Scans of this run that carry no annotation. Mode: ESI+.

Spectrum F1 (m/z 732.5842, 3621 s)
strong (>30%): 364.3333 365.3010 366.2795 368.3617 392.3632 393.3434 714.6559
medium (5-30%): 184.0028 339.3006 340.3174 341.3124 367.3520 369.3467 394.3261 713.6732
weak (<5%): 591.6426

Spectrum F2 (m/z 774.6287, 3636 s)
strong (>30%): 184.0410
medium (5-30%): 184.9879 505.4693

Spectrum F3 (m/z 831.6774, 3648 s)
strong (>30%): 184.0077 446.3613 447.3784
medium (5-30%): 385.2997 386.2952 632.7209 646.6472 690.7069 813.6999
weak (<5%): 773.7846 788.6097

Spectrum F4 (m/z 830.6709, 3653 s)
strong (>30%): 446.4169
medium (5-30%): 184.0371 385.3250 631.6683 645.7585 689.6658 787.7268 812.7438

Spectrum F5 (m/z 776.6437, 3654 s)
strong (>30%): 183.9933 652.6581
medium (5-30%): 184.9391

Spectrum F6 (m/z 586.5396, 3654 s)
strong (>30%): 107.8691 132.1044 163.1986 214.1887 248.0921 264.2679 276.2438 312.2987 392.3841 571.5441 586.5336

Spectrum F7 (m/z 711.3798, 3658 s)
strong (>30%): 337.3691 565.6357 587.6883
medium (5-30%): 339.9962 586.7885 590.6395 591.6159 612.6675 613.6989 693.7162 694.4027
weak (<5%): 564.6345

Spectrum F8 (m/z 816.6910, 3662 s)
strong (>30%): 184.0732
medium (5-30%): 185.0767 186.0775
weak (<5%): 124.9996

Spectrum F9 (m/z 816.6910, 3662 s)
strong (>30%): 183.9845 184.9679
medium (5-30%): 185.9896 757.5874 773.5758 798.6747

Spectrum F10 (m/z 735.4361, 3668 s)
strong (>30%): 184.0264 361.3688 379.3742
medium (5-30%): 322.0014 589.6407 592.7407 593.6672 594.6892 611.6133 637.7068 717.8333 718.5693

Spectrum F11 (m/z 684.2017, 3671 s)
strong (>30%): 221.0844 341.0177 355.0701 359.0286 429.0884
medium (5-30%): 147.0656 149.0448 207.0324 223.0638 225.0429 239.0950 266.9990 281.0512 285.0097 299.0617 400.9846 475.0034
weak (<5%): 418.9952

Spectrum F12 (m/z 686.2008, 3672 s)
strong (>30%): 149.0447 221.0842 225.0430 341.0173 342.0178 343.0151 355.0698 356.0704 357.0674 359.0284 360.0288 361.0255 429.0880 430.0888 431.0866
medium (5-30%): 147.0656 207.0319 222.0846 223.0797 227.0391 239.0948 266.9990 281.0511 283.0481 285.0092 299.0618 402.9821 477.0027

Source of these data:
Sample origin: Homo sapiens
Instrument: LTQ Orbitrap Velos
Method: lipidomics, positive mode
Material: Calu-3 2B4 cells
Treatment: mock infection
Time: 0 hours
Dataset: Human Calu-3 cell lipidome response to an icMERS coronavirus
